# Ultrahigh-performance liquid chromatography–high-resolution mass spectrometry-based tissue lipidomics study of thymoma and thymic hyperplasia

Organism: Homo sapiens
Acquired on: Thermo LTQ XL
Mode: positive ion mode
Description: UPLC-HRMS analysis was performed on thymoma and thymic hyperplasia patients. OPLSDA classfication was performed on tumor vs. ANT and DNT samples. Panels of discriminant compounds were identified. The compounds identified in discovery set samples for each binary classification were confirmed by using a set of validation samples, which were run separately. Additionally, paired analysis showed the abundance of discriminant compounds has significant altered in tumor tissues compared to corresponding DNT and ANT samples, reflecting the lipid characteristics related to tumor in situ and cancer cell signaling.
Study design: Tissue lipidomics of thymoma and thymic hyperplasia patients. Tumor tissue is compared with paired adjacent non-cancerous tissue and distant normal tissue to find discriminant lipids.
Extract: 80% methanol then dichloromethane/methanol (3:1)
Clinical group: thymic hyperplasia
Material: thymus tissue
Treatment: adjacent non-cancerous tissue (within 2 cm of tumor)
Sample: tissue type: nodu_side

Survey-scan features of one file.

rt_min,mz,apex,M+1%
8.82,761.702,1.7e4,-
8.82,735.049,1.7e4,108
8.82,618.063,1.7e4,-
8.82,735.081,1.5e4,-
8.82,241.432,1.2e4,-
8.82,825.617,1.2e4,-
8.83,735.541,1.3e5,19
8.83,734.658,6.9e4,47
8.83,734.684,5.6e4,-
8.83,760.472,5.0e4,52
8.83,814.576,3.3e4,-
8.83,186.854,3.3e4,-
8.83,734.800,3.0e4,-
8.83,734.269,2.0e4,-
8.85,166.019,9.9e4,-
8.85,196.837,5.1e4,-
8.85,736.607,3.7e4,-
8.85,760.323,2.8e4,-
8.85,760.265,1.6e4,-
8.85,186.983,1.5e4,-
8.86,166.131,8.0e4,-
8.86,760.493,6.5e4,59
8.86,760.456,3.3e4,-
8.86,429.211,2.1e4,-
8.86,166.241,1.7e4,-
8.88,760.513,9.0e4,-
8.88,760.430,3.3e4,-
8.88,760.371,3.0e4,-
8.88,760.801,2.4e4,-
8.89,700.527,4.6e4,-
8.89,763.609,4.5e4,-
8.89,760.744,3.6e4,-
8.89,760.816,2.4e4,-
8.89,198.706,1.7e4,-
8.89,762.517,1.7e4,-
8.89,762.662,1.4e4,-
8.89,761.177,1.2e4,-
8.89,761.054,1.2e4,-
8.89,760.231,1.2e4,-
8.91,735.549,9.3e4,-
8.91,760.398,2.6e4,-
8.91,760.346,2.3e4,-
8.91,734.716,1.6e4,-
8.92,760.521,1.2e5,-
8.92,190.148,6.2e4,15
8.92,760.793,3.3e4,46
8.92,760.882,2.3e4,82
8.92,760.915,2.1e4,-
8.92,761.426,1.9e4,71
8.92,761.014,1.8e4,-
8.92,760.249,1.7e4,-
8.92,761.069,1.5e4,145
8.92,761.792,1.4e4,-
8.92,761.187,1.3e4,-
8.92,760.216,1.3e4,60
8.92,760.238,1.1e4,-
8.93,760.639,1.2e5,57
8.93,760.487,6.6e4,-
8.93,760.679,6.2e4,50
8.93,760.671,6.2e4,45
8.93,810.556,4.9e4,-
8.93,168.910,3.7e4,-
8.93,760.388,3.2e4,145
8.93,169.021,2.3e4,-
8.93,794.834,2.2e4,-
8.93,429.206,2.0e4,-
8.93,760.280,1.9e4,-
8.93,618.055,1.6e4,-
8.93,761.810,1.5e4,-
8.93,635.643,1.4e4,-
8.93,761.020,1.3e4,114
8.95,190.399,2.8e4,-
8.95,190.274,2.2e4,-
8.95,760.298,1.9e4,-
8.95,760.941,1.9e4,79
8.95,315.336,1.2e4,-
8.96,761.529,6.3e4,34
8.96,761.521,6.2e4,27
8.96,810.524,5.4e4,-
8.96,196.834,5.2e4,-
8.96,761.502,3.8e4,-
8.96,198.713,2.9e4,-
8.96,760.333,2.6e4,92
8.96,760.870,2.5e4,84
8.96,760.305,2.2e4,118
8.96,761.417,1.8e4,94
8.96,761.029,1.7e4,86
8.96,821.620,1.6e4,-
8.96,761.211,1.5e4,118
8.96,761.225,1.3e4,135
8.96,760.982,1.3e4,138
8.98,762.552,3.2e4,-
8.98,760.905,2.7e4,-
8.98,760.846,2.5e4,-
8.98,760.884,2.5e4,-
8.98,761.480,2.1e4,-
8.98,763.027,1.9e4,61
8.98,760.964,1.7e4,82
8.98,760.314,1.6e4,-
8.98,760.934,1.6e4,95
8.98,760.951,1.5e4,94
8.98,196.756,1.2e4,-
8.99,760.447,4.4e4,74
8.99,794.557,3.8e4,-
8.99,761.449,2.9e4,-
8.99,730.538,1.9e4,-
9.01,764.593,6.3e4,17
9.01,273.493,3.3e4,-
9.01,760.837,2.8e4,-
9.01,760.894,2.4e4,67
9.01,818.567,1.3e4,-
9.01,196.383,1.2e4,-
9.02,734.542,8.2e4,-
9.02,810.534,6.6e4,-
9.02,174.467,2.5e4,-
9.02,836.580,1.7e4,-
9.02,761.409,1.7e4,-
9.02,810.922,1.3e4,-
9.04,760.501,4.7e4,-
9.04,810.703,4.4e4,45
9.04,196.251,2.8e4,-
9.04,761.434,1.9e4,-
9.04,810.872,1.7e4,-
9.04,761.146,1.5e4,-
9.04,810.319,1.3e4,-
9.04,761.776,1.2e4,-
9.05,760.530,1.2e5,-
9.05,760.464,5.1e4,58
9.05,761.653,4.2e4,43
9.05,820.617,2.8e4,-
9.05,734.520,2.5e4,-
9.05,761.709,2.1e4,45
9.05,174.578,1.9e4,-
9.05,812.545,1.8e4,-
9.05,760.956,1.7e4,-
9.05,811.744,1.6e4,-
9.05,810.900,1.5e4,-
9.05,810.257,1.4e4,-
9.05,196.371,1.3e4,-
9.05,810.309,1.2e4,-
9.05,761.112,1.1e4,-
9.07,202.652,4.9e4,-
9.07,198.715,3.7e4,-
9.07,202.903,2.4e4,-
9.07,810.327,1.7e4,-
9.07,812.811,1.3e4,-
9.07,810.285,1.3e4,-
9.08,811.577,1.1e5,-
9.08,814.607,5.9e4,-
9.08,283.741,4.2e4,-
9.08,635.542,3.3e4,-
9.08,198.717,3.1e4,-
9.08,761.666,2.9e4,-
9.08,794.856,2.4e4,-
9.08,812.566,2.1e4,-
9.08,735.552,2.0e4,-
9.08,810.843,1.6e4,-
9.08,610.182,1.5e4,-
9.08,810.912,1.3e4,-
9.08,202.778,1.2e4,-
9.10,196.837,5.2e4,-
9.10,810.405,2.4e4,113
9.10,760.922,1.8e4,-
9.10,760.393,1.6e4,-
9.10,965.677,1.6e4,-
9.10,811.760,1.5e4,-
9.10,761.206,1.3e4,-
9.10,241.423,1.2e4,-
9.10,813.288,1.2e4,-
9.10,810.304,1.2e4,-
9.11,760.694,5.4e4,41
9.11,811.662,4.8e4,-
9.11,811.724,2.6e4,-
9.11,760.766,2.6e4,-
9.11,810.432,2.5e4,119
9.11,810.389,2.4e4,216
9.11,810.358,1.6e4,-
9.11,810.880,1.2e4,-
9.13,810.538,9.7e4,55
9.13,811.536,4.5e4,-
9.13,811.680,4.2e4,-
9.13,810.777,2.9e4,29
9.13,810.816,1.9e4,57
9.13,811.715,1.6e4,-
9.13,706.573,1.6e4,-
9.13,810.276,1.3e4,-
9.13,811.770,1.2e4,-
9.14,783.637,1.3e5,45
9.14,786.641,8.8e4,-
9.14,757.623,8.7e4,42
9.14,810.677,8.5e4,36
9.14,810.491,4.7e4,57
9.14,810.470,2.8e4,70
9.14,810.739,2.7e4,-
9.14,811.706,2.1e4,-
9.14,832.578,2.1e4,66
9.14,810.418,2.0e4,81
9.14,810.824,1.6e4,67
9.14,742.537,1.2e4,-
9.15,839.622,3.9e4,-
9.15,198.718,2.9e4,-
9.15,810.788,2.5e4,-
9.15,810.859,2.1e4,-
9.15,810.372,1.7e4,225
9.15,760.354,1.6e4,-
9.15,810.337,1.5e4,-
9.17,810.571,1.0e5,-
9.17,810.766,2.7e4,31
9.17,788.564,1.6e4,-
9.17,618.052,1.5e4,-
9.17,784.585,1.4e4,-
9.18,811.522,2.9e4,-
9.18,786.447,1.7e4,-
9.18,199.619,1.3e4,-
9.18,759.576,1.3e4,-
9.20,760.557,1.3e5,-
9.20,634.539,8.1e4,-
9.20,786.918,1.5e4,-
9.20,193.360,1.3e4,-
9.20,934.625,1.3e4,-
9.20,810.268,1.2e4,-
9.20,889.647,1.2e4,69
9.21,196.837,4.7e4,-
9.21,273.493,3.4e4,-
9.21,786.705,2.8e4,-
9.21,734.542,2.5e4,-
9.21,760.829,1.6e4,-
9.21,759.627,1.2e4,-
9.23,787.642,6.0e4,-
9.23,811.556,3.0e4,-
9.23,786.455,2.3e4,-
9.23,787.511,1.6e4,-
9.23,608.523,1.4e4,-
9.23,813.546,1.4e4,-
9.23,786.783,1.3e4,-
9.23,810.790,1.3e4,-
9.23,834.596,1.2e4,-
9.24,782.605,6.3e4,51
9.24,752.548,2.4e4,-
9.24,758.570,2.1e4,-
9.24,789.546,1.2e4,-
9.26,809.651,1.0e5,-
9.26,786.538,4.7e4,-
9.26,808.591,1.8e4,-
9.26,618.045,1.5e4,-
9.27,932.618,6.9e4,54
9.27,786.524,4.9e4,57
9.27,784.587,1.6e4,-
9.29,812.644,3.7e4,-
9.29,732.589,1.7e4,65
9.29,761.638,1.5e4,-
9.30,795.605,2.9e4,-
9.30,196.839,2.8e4,-
9.30,812.552,2.1e4,-
9.30,812.676,1.8e4,-
9.30,907.606,1.6e4,-
9.32,102.091,3.7e4,-
9.32,812.576,3.6e4,34
9.33,538.527,1.9e4,-
9.33,784.646,1.5e4,-
9.33,770.571,1.4e4,43
9.35,776.559,2.1e4,-
9.35,813.647,1.8e4,-
9.35,111.091,1.3e4,-
9.35,539.531,1.2e4,-
9.36,820.580,3.5e4,46
9.36,906.603,3.1e4,-
9.36,787.720,1.7e4,-
9.38,786.772,2.3e4,-
9.38,115.122,1.6e4,-
9.38,816.624,1.4e4,-
9.39,786.874,2.3e4,-
9.39,787.463,2.3e4,-
9.39,813.587,1.6e4,-
9.39,796.634,1.5e4,-
9.39,787.438,1.4e4,64
9.39,203.155,1.2e4,-
9.41,174.691,3.5e4,-
9.41,196.834,3.4e4,-
9.41,198.718,2.5e4,-
9.41,786.802,2.4e4,-
9.41,786.285,2.3e4,-
9.41,786.934,2.3e4,91
9.42,787.560,1.3e5,29
9.42,786.692,8.4e4,51
9.42,786.708,7.3e4,54
9.42,812.654,3.9e4,53
9.42,790.626,2.3e4,-
9.42,812.666,1.9e4,-
9.42,813.575,1.4e4,-
9.44,786.502,8.5e4,43
9.44,726.542,8.1e4,42
9.44,786.527,8.1e4,-
9.44,786.701,6.7e4,59
9.44,786.434,4.5e4,93
9.44,786.347,3.2e4,51
9.44,787.494,2.8e4,-
9.44,788.674,2.4e4,-
9.44,787.880,1.7e4,-
9.44,812.686,1.6e4,-
9.44,788.751,1.3e4,66
9.44,788.993,1.2e4,81
9.45,786.418,4.1e4,99
9.45,787.770,2.4e4,54
9.45,786.272,2.0e4,-
9.45,786.198,1.8e4,47
9.45,786.039,1.2e4,-
9.45,315.333,1.1e4,-
9.47,786.674,1.3e5,-
9.47,174.803,7.4e4,-
9.47,196.836,4.9e4,-
9.47,902.566,2.2e4,-
9.47,786.225,2.2e4,-
9.47,785.604,2.0e4,61
9.47,786.253,2.0e4,-
9.47,786.907,1.9e4,91
9.47,786.980,1.7e4,-
9.47,618.051,1.6e4,-
9.47,786.204,1.6e4,54
9.47,788.911,1.5e4,-
9.47,787.331,1.5e4,93
9.47,797.587,1.4e4,97
9.47,174.913,1.3e4,-
9.47,780.235,1.3e4,-
9.47,788.069,1.2e4,102
9.48,174.691,9.0e4,-
9.48,196.778,3.7e4,-
9.48,786.357,3.4e4,-
9.48,786.301,2.6e4,112
9.48,786.289,2.1e4,143
9.48,787.846,1.8e4,72
9.48,786.141,1.4e4,-
9.48,789.059,1.3e4,-
9.48,793.047,1.3e4,-
9.48,787.161,1.3e4,-
9.48,786.094,1.2e4,-
9.48,786.123,1.1e4,-
9.50,786.514,7.9e4,51
9.50,786.465,6.1e4,41
9.50,808.578,5.3e4,52
9.50,196.838,3.9e4,-
9.50,787.749,2.5e4,-
9.50,787.180,1.4e4,-
9.50,786.133,1.4e4,-
9.50,786.032,1.3e4,-
9.50,785.987,1.2e4,-
9.50,786.005,1.1e4,-
9.51,786.682,9.6e4,51
9.51,786.314,3.3e4,80
9.51,786.921,2.7e4,58
9.51,786.901,2.5e4,-
9.51,787.812,1.9e4,-
9.51,788.661,1.8e4,-
9.51,787.895,1.7e4,-
9.51,787.128,1.5e4,167
9.51,788.839,1.3e4,-
9.51,787.983,1.2e4,85
9.53,786.374,4.2e4,59
9.53,787.726,4.0e4,74
9.53,786.400,3.3e4,150
9.53,786.338,2.6e4,114
9.53,786.263,2.3e4,-
9.53,786.235,2.1e4,72
9.53,786.951,1.9e4,130
9.53,786.072,1.8e4,188
9.53,788.817,1.6e4,77
9.53,787.041,1.3e4,138
9.53,787.294,1.2e4,146
9.53,788.054,1.2e4,-
9.54,787.743,2.7e4,51
9.54,198.720,2.5e4,-
9.54,787.784,2.4e4,-
9.54,786.305,2.2e4,-
9.54,692.520,2.2e4,70
9.54,787.861,1.9e4,-
9.54,786.188,1.6e4,-
9.54,789.091,1.4e4,-
9.54,787.081,1.3e4,172
9.54,789.322,1.2e4,-
9.54,786.061,1.2e4,-
9.54,789.462,1.2e4,-
9.54,787.023,1.2e4,163
9.56,196.653,6.3e4,19
9.56,786.367,3.9e4,46
9.56,789.627,3.7e4,-
9.56,824.612,3.4e4,-
9.56,786.246,3.0e4,-
9.56,196.903,3.0e4,-
9.56,786.331,2.2e4,50
9.56,787.824,2.0e4,-
9.56,786.962,1.8e4,75
9.56,786.050,1.7e4,171
9.56,787.052,1.6e4,107
9.56,965.703,1.4e4,-
9.56,903.568,1.3e4,-
9.56,812.669,1.2e4,-
9.57,786.482,6.3e4,48
9.57,198.716,2.8e4,-
9.57,786.860,2.8e4,68
9.57,786.323,2.6e4,96
